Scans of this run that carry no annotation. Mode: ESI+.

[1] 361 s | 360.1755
# Top (> 50 %)
149.0578
# High (15–50 %)
105.0326
# Mid (4–15 %)
150.0613
# Low (≤ 4 %)
106.0370

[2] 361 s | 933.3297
# Top (> 50 %)
619.2170
# High (15–50 %)
620.2199
# Mid (4–15 %)
469.0409	621.2192	637.2267
# Low (≤ 4 %)
622.2201	638.2299

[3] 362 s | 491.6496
# Top (> 50 %)
149.0578	334.0920
# High (15–50 %)
105.0323	475.1002
# Mid (4–15 %)
150.0612	197.0094	215.0197	267.0501	285.0605	335.0950	371.0753	389.0854	476.1038
# Low (≤ 4 %)
106.0357	178.9989	273.0736	345.0597	372.0779

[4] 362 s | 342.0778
# Top (> 50 %)
105.0324	149.0576
# High (15–50 %)
150.9819	212.9807	238.9965	283.0221
# Mid (4–15 %)
95.0480	106.0349	150.0604	163.0733	168.9922	176.9976	194.9717	195.0076	220.9872	230.9914	265.0112
# Low (≤ 4 %)
77.0388

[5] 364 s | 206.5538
# Top (> 50 %)
105.0331	197.0084
# High (15–50 %)
95.0481	150.9807	160.9886	178.9979
# Mid (4–15 %)
56.9656	77.0386	117.0008	165.9931	168.9919	181.0139	198.0136	199.0445

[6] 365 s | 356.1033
# Top (> 50 %)
149.0575
# High (15–50 %)
105.0322
# Mid (4–15 %)
119.0475	150.0596	178.9980	197.0085	215.0200	285.0573	311.0742
# Low (≤ 4 %)
95.0494	95.0830	106.0351	163.0249	163.0694	216.0207	267.0513

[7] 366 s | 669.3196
# Top (> 50 %)
373.2197
# High (15–50 %)
374.2229	391.2291	669.3189
# Mid (4–15 %)
337.0994	355.2101	392.2325
# Low (≤ 4 %)
353.0729	356.2122	371.2025	375.2247

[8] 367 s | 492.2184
# Top (> 50 %)
149.0571	334.0906
# High (15–50 %)
105.0320	475.0991
# Mid (4–15 %)
150.0606	184.0670	197.0083	215.0187	267.0479	273.0730	285.0594	335.0925	345.0583	371.0725	373.2193	389.0844	476.1020
# Low (≤ 4 %)
178.9979

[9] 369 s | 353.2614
# Top (> 50 %)
233.0735
# High (15–50 %)
93.0690	95.0844	107.0828	109.0983	121.0986	261.2152
# Mid (4–15 %)
81.0693	105.0310	131.0828	133.0999	135.1145	149.0600	149.1306	159.1162	161.1302	243.2046	351.2068

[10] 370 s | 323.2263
# Top (> 50 %)
164.1399
# High (15–50 %)
108.0790	165.1433	215.0193
# Mid (4–15 %)
93.0692	94.0642	105.0328	107.0730	109.0989	119.0842	147.1173	160.9909	178.9980	197.0070	206.1873	209.0537	277.2221	323.2240

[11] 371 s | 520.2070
# Top (> 50 %)
149.0567	184.0693
# Mid (4–15 %)
105.0315	150.0606	185.0721	193.0813	337.1193
# Low (≤ 4 %)
86.0950	99.0421	124.9973	517.3744

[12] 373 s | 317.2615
# Top (> 50 %)
149.0565
# High (15–50 %)
105.0314
# Mid (4–15 %)
95.0838	150.0600
# Low (≤ 4 %)
81.0688	106.0352	107.0836	109.0993

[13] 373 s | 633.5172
# Top (> 50 %)
281.2410	299.2516
# High (15–50 %)
141.1243	149.0565	155.1399	245.2213	253.2465	263.2299	282.2450	300.2550	337.0978
# Mid (4–15 %)
83.0848	97.0994	111.1145	123.1146	125.1307	165.1241	279.2249

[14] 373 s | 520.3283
# Top (> 50 %)
184.0693
# High (15–50 %)
149.0565
# Mid (4–15 %)
105.0315	185.0725
# Low (≤ 4 %)
86.0957	124.9962	150.0594	163.0730	193.0843	517.3702	520.3348

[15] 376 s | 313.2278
# Top (> 50 %)
149.0564
# High (15–50 %)
105.0312
# Mid (4–15 %)
150.0592	313.2267
# Low (≤ 4 %)
106.0346	249.0569	293.2041

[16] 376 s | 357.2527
# Top (> 50 %)
357.2518
# High (15–50 %)
249.0583
# Mid (4–15 %)
105.0315	163.0721	174.9860	192.9957	231.0474	267.0682
# Low (≤ 4 %)
142.1551	149.0544	156.9761	213.0394	215.0189	285.0572	296.2558	329.1884	333.1118	355.2744

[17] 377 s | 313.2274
# Top (> 50 %)
149.0562
# High (15–50 %)
105.0312	313.2274
# Mid (4–15 %)
150.0601	293.2040
# Low (≤ 4 %)
249.0582	294.2082

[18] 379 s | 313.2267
# Top (> 50 %)
149.0560
# High (15–50 %)
105.0310	313.2267
# Mid (4–15 %)
150.0594	293.2041
# Low (≤ 4 %)
106.0351

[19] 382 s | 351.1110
# Top (> 50 %)
351.1110
# Mid (4–15 %)
89.0579	105.0316	119.0469	133.0842	135.0797	149.0568	151.1068	165.1217	311.1824
# Low (≤ 4 %)
85.0999	95.0832	111.0804	120.0480	152.1109	215.0168	267.0455	335.1827

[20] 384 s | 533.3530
# Top (> 50 %)
533.3531
# Mid (4–15 %)
149.0565	531.3489
# Low (≤ 4 %)
105.0305	150.0591	193.0833	415.2715	530.3386

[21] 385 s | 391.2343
# Top (> 50 %)
391.2349
# Mid (4–15 %)
105.0292	133.0965	135.0778	149.0580	163.0711	197.0096	215.0115	231.0862	233.0724	389.2127

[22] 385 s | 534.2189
# Top (> 50 %)
149.0556
# Mid (4–15 %)
105.0308	150.0591	193.0803
# Low (≤ 4 %)
113.0565	347.1006	351.1339	531.3517

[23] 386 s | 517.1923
# Top (> 50 %)
149.0552
# Mid (4–15 %)
105.0308	150.0584	193.0802
# Low (≤ 4 %)
113.0563	515.3566

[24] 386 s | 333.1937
# Top (> 50 %)
149.0551
# High (15–50 %)
105.0306
# Mid (4–15 %)
150.0580	215.0146	333.1934
# Low (≤ 4 %)
95.0467	106.0340	197.0073	331.1795

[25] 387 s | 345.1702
# Top (> 50 %)
105.0305	163.0708	345.1700
# High (15–50 %)
233.0483	289.1077
# Mid (4–15 %)
106.0322	164.0743	215.0374	290.1091
# Low (≤ 4 %)
99.0769	158.9769	228.9696

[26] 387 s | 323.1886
# Top (> 50 %)
136.9959
# Mid (4–15 %)
109.0015	155.0059
# Low (≤ 4 %)
138.0011	211.0674

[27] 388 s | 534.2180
# Top (> 50 %)
149.0551
# Mid (4–15 %)
105.0303	150.0582	193.0802	531.3485
# Low (≤ 4 %)
113.0560	194.0811	351.1323	532.3527

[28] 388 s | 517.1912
# Top (> 50 %)
149.0552
# Mid (4–15 %)
105.0307	150.0592	193.0793	515.3536
# Low (≤ 4 %)
113.0570	233.0711

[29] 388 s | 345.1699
# Top (> 50 %)
105.0306	163.0705	345.1683
# High (15–50 %)
164.0741	289.1068
# Mid (4–15 %)
106.0337	107.0824	233.0462	343.2136
# Low (≤ 4 %)
81.0695	206.1868	215.0144	285.0523	290.1140

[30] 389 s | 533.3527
# Top (> 50 %)
533.3518
# High (15–50 %)
149.0554
# Mid (4–15 %)
105.0299	150.0580	193.0796	531.3484
# Low (≤ 4 %)
89.0574	109.0992	113.0575	121.0590	351.1319	415.2598	429.2831	530.3302

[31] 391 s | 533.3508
# Top (> 50 %)
533.3514
# High (15–50 %)
415.2685	531.3483
# Mid (4–15 %)
149.0547	416.2683	473.3080
# Low (≤ 4 %)
89.0549	105.0297	133.0807	193.0804	217.0642	337.0948	405.1531	417.2768	457.2780	474.3047	515.3504	530.3405

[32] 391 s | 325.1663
# Top (> 50 %)
138.9745	156.9847
# High (15–50 %)
98.9810	110.9802	136.9956
# Mid (4–15 %)
213.0446	215.0171
# Low (≤ 4 %)
93.0675	95.0810	105.0300	128.9893	149.0556	155.0068	174.9951	178.9987	197.0070

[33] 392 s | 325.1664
# Top (> 50 %)
156.9847
# High (15–50 %)
98.9815	110.9790	138.9746
# Mid (4–15 %)
136.9951	149.0536	213.0456	215.0180	308.2162
# Low (≤ 4 %)
95.0816	105.0287	135.0780	178.9972	197.0056	199.1423	217.0673	229.0704	285.0599

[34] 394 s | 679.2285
# Top (> 50 %)
337.0927	365.1228
# High (15–50 %)
338.0965
# Mid (4–15 %)
335.1774	353.1867	366.1259	659.3049	677.3118
# Low (≤ 4 %)
336.1807	337.1865	339.0975	354.1914	660.3044

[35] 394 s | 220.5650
# Top (> 50 %)
105.0317	197.0046	215.0146
# High (15–50 %)
150.9787	160.9845	178.9954
# Mid (4–15 %)
77.0370	95.0456	106.0325	168.9898	216.0170
# Low (≤ 4 %)
116.9952	198.0079	202.0108

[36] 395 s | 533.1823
# Top (> 50 %)
105.0300	163.0695	362.1149	503.1203
# High (15–50 %)
504.1236
# Mid (4–15 %)
106.0335	164.0732	178.9950	197.0048	215.0149	359.0679	363.1175	399.0985	505.1241	521.1289	522.1340	531.3460
# Low (≤ 4 %)
400.0993

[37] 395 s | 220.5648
# Top (> 50 %)
105.0313	197.0037	215.0149
# High (15–50 %)
95.0464	150.9778	160.9855	178.9939
# Mid (4–15 %)
77.0376	96.0492	116.9956	168.9911	198.0067	216.0194	219.0102
# Low (≤ 4 %)
169.9892	217.0197	217.0663

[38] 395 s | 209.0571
# Top (> 50 %)
105.0303
# High (15–50 %)
149.0551	178.9959	197.0049
# Mid (4–15 %)
56.9650	77.0359	95.0462	106.0348

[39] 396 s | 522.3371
# Top (> 50 %)
184.0667
# High (15–50 %)
105.0300
# Mid (4–15 %)
124.9950	163.0693	185.0697	348.1001	475.0883	493.0992	503.1190
# Low (≤ 4 %)
86.0924	149.0548	215.0141	339.2789	362.1100	476.0933	504.1229

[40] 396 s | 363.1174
# Top (> 50 %)
105.0300
# High (15–50 %)
163.0696	215.0146
# Mid (4–15 %)
106.0334	160.9857	164.0723	178.9949	197.0050
# Low (≤ 4 %)
77.0368	95.0453	359.0695

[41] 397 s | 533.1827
# Top (> 50 %)
105.0299	163.0695	362.1148	503.1193
# High (15–50 %)
504.1208	531.3442
# Mid (4–15 %)
106.0340	164.0728	178.9955	197.0049	215.0142	359.0678	363.1196	399.0975	505.1279	521.1279	522.1332
# Low (≤ 4 %)
400.1003

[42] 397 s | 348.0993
# Top (> 50 %)
105.0302
# High (15–50 %)
149.0542	163.0698	178.9932	192.1685	197.0064	215.0149
# Mid (4–15 %)
106.0343	109.0972	150.0578	160.9831	164.0730	165.0740	216.0174	282.2731	345.0508

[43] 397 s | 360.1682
# Top (> 50 %)
105.0300	163.0698
# Mid (4–15 %)
106.0342	164.0723	197.0043	215.0153
# Low (≤ 4 %)
77.0370	178.9955	358.2485

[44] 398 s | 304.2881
# Top (> 50 %)
91.0520	212.2301	304.2871
# Mid (4–15 %)
95.0837	105.0304	197.0024	212.9769	213.2367	237.0346

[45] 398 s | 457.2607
# Top (> 50 %)
457.2607
# Low (≤ 4 %)
105.0291	149.0527	163.0679	291.1532	313.1529	454.1758

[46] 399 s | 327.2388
# Top (> 50 %)
327.2394
# High (15–50 %)
105.0309
# Mid (4–15 %)
95.0832	107.0833	121.0949	149.0568	178.9957	197.0090	215.0121
# Low (≤ 4 %)
119.0815

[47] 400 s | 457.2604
# Top (> 50 %)
457.2603
# Mid (4–15 %)
454.1768
# Low (≤ 4 %)
89.0568	105.0295	149.0558	313.1517	455.1801

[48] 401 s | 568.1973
# Top (> 50 %)
149.0544
# Mid (4–15 %)
105.0300	150.0575	193.0788	199.1737	227.1669	340.2463
# Low (≤ 4 %)
233.0707	381.0820	451.1220

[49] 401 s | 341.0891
# Top (> 50 %)
105.0301	163.0692
# Mid (4–15 %)
106.0343	149.0542	164.0726
# Low (≤ 4 %)
150.0571

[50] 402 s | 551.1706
# Top (> 50 %)
149.0540
# Mid (4–15 %)
105.0297	150.0577	193.0783
# Low (≤ 4 %)
163.0690	548.3630

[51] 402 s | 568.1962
# Top (> 50 %)
149.0540
# High (15–50 %)
227.1663
# Mid (4–15 %)
86.0940	105.0299	150.0578	193.0788	199.1730	228.1694	340.2463
# Low (≤ 4 %)
267.2313	295.2249	341.2501	453.3279

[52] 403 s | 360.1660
# Top (> 50 %)
105.0296	163.0690
# Mid (4–15 %)
106.0333	164.0723	197.0041	215.0142
# Low (≤ 4 %)
178.9936

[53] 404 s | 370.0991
# Top (> 50 %)
105.0295
# High (15–50 %)
163.0692
# Mid (4–15 %)
95.0468	106.0334	164.0725	253.0074
# Low (≤ 4 %)
77.0368	150.9776	209.0129	212.9763	311.0461

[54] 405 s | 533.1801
# Top (> 50 %)
105.0295	163.0688	362.1131	503.1175
# High (15–50 %)
301.0967	399.0950	504.1208	521.1270
# Mid (4–15 %)
106.0328	149.0536	164.0720	178.9949	197.0042	215.0137	363.1156	381.0865	400.0987	522.1298

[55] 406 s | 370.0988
# Top (> 50 %)
105.0296
# High (15–50 %)
163.0688
# Mid (4–15 %)
95.0456	106.0325	253.0040
# Low (≤ 4 %)
150.9782	164.0722	209.0133	212.9750	316.9979	357.0259

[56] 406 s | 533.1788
# Top (> 50 %)
105.0293	163.0687	362.1129	399.0947	503.1174
# High (15–50 %)
301.0970	381.0853	504.1208	521.1267
# Mid (4–15 %)
106.0328	149.0535	164.0719	197.0039	215.0134	319.0347	363.1157	400.0982	522.1288

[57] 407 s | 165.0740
# Top (> 50 %)
105.0309
# High (15–50 %)
77.0363	95.0456	106.0337
# Low (≤ 4 %)
78.0396	96.0492

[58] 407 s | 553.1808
# Top (> 50 %)
553.1815
# High (15–50 %)
333.0795
# Mid (4–15 %)
163.0699	431.1485
# Low (≤ 4 %)
105.0298	106.0448	109.0974	121.0596	149.0538	164.0723	227.1183	233.0689	293.1979	334.0821	362.1118	381.1840	399.0909	432.1490

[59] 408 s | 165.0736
# Top (> 50 %)
105.0308
# High (15–50 %)
77.0364	95.0454
# Mid (4–15 %)
106.0338
# Low (≤ 4 %)
78.0400	96.0492	163.0684

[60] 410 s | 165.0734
# Top (> 50 %)
105.0308
# High (15–50 %)
77.0361	95.0453	106.0338
# Low (≤ 4 %)
78.0395	96.0484

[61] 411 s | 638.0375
# Top (> 50 %)
133.0799	337.1903
# High (15–50 %)
89.0566	102.0624	121.0595	124.0755	144.0709	165.0835	166.0835	177.1045	247.1956	291.2204	319.1805	338.1940	355.1994	407.1844	451.2096	495.2347

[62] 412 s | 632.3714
# Top (> 50 %)
89.0563	133.0800	337.1906
# High (15–50 %)
102.0637	121.0597	124.0749	144.0711	147.0743	165.0839	166.0826	177.1042	247.1945	291.2183	319.1806	355.2010	407.1845	451.2098	495.2334

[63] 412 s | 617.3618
# Top (> 50 %)
89.0566	133.0803	247.1947
# High (15–50 %)
102.0633	121.0595	124.0754	144.0707	146.0875	147.0742	165.0830	177.1048	291.2183	317.1945	321.2251	407.1850	451.2105	495.2366	539.9832

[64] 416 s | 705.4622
# Top (> 50 %)
89.0630	133.0896	177.1169	247.2117	702.4328	702.9357
# High (15–50 %)
102.0710	121.0681	124.0845	144.0810	147.0841	165.0950	166.0951	291.2393	365.1454	407.2143	451.2404	703.4387

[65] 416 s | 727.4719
# Top (> 50 %)
133.0895	177.1171	247.2124	724.4474	724.9500
# High (15–50 %)
89.0624	121.0680	124.0844	144.0811	165.0953	166.0948	291.2387	407.2150	451.2419	725.4548
# Mid (4–15 %)
102.0708	147.0843	221.1444

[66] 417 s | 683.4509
# Top (> 50 %)
89.0627	133.0895	247.2123	680.4201	680.9219
# High (15–50 %)
102.0708	121.0681	124.0843	144.0812	147.0844	165.0949	166.0952	177.1166	291.2390	451.2424	681.4241
# Mid (4–15 %)
155.1037	407.2136

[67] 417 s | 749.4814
# Top (> 50 %)
133.0895	247.2119	746.4611	746.9634
# High (15–50 %)
89.0624	121.0683	124.0840	144.0807	165.0956	166.0953	177.1167	221.1452	291.2394	407.2138	451.2408	747.4672
# Mid (4–15 %)
495.2699	747.9747

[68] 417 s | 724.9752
# Top (> 50 %)
89.0628	133.0895	247.2119
# High (15–50 %)
121.0678	124.0841	144.0809	165.0953	166.0954	177.1169	291.2395	407.2168	451.2408
# Mid (4–15 %)
87.0472	102.0711	147.0844	188.1082	221.1440	495.2704

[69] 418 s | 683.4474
# Top (> 50 %)
89.0633	133.0907	247.2140	680.4246	680.9265
# High (15–50 %)
121.0687	124.0855	144.0820	147.0860	165.0964	177.1182	291.2417	407.2181	451.2450	681.4293
# Mid (4–15 %)
102.0712	166.0965	681.9300

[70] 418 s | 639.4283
# Top (> 50 %)
133.0904	636.3972	636.8986
# High (15–50 %)
89.0633	121.0691	124.0855	165.0969	177.1186	247.2139	291.2418	637.3997
# Mid (4–15 %)
102.0715	144.0825	147.0853	155.1043	407.2197	451.2458	637.9027

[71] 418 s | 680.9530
# Top (> 50 %)
89.0634	133.0904	177.1179	247.2139
# High (15–50 %)
121.0687	124.0853	144.0822	147.0854	165.0961	166.0963	291.2420	365.1481	407.2176	451.2448	495.2721
# Mid (4–15 %)
102.0720	221.1459	337.1165

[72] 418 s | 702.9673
# Top (> 50 %)
89.0634	133.0905	177.1179	247.2140
# High (15–50 %)
121.0691	144.0816	165.0967	166.0966	291.2418	407.2179	451.2459	495.2734
# Mid (4–15 %)
124.0856	147.0858	188.1091	221.1461	248.2169	365.1469

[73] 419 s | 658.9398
# Top (> 50 %)
89.0635	133.0907	247.2141
# High (15–50 %)
121.0693	124.0853	144.0821	147.0854	165.0967	166.0963	177.1185	291.2421	407.2175	451.2457
# Mid (4–15 %)
87.0474	102.0717	188.1104	221.1460	495.2741

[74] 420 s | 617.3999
# Top (> 50 %)
617.3911
# High (15–50 %)
614.3829
# Mid (4–15 %)
89.0633	121.0688	133.0903	177.1179	247.2135	291.2413	614.8832	615.3864
# Low (≤ 4 %)
124.0854	144.0818	147.0851	165.0960	166.0962	407.2184	451.2456	495.2731

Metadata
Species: Homo sapiens
Mass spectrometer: maXis
Study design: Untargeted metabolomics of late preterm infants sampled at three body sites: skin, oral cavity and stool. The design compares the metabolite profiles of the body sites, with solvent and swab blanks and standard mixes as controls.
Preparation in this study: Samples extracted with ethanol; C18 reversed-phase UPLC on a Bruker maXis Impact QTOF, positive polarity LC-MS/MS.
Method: C18 RP-UPLC maXis Impact positive mode
Material: oral cavity swab
Clinical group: healthy late preterm infant
MassIVE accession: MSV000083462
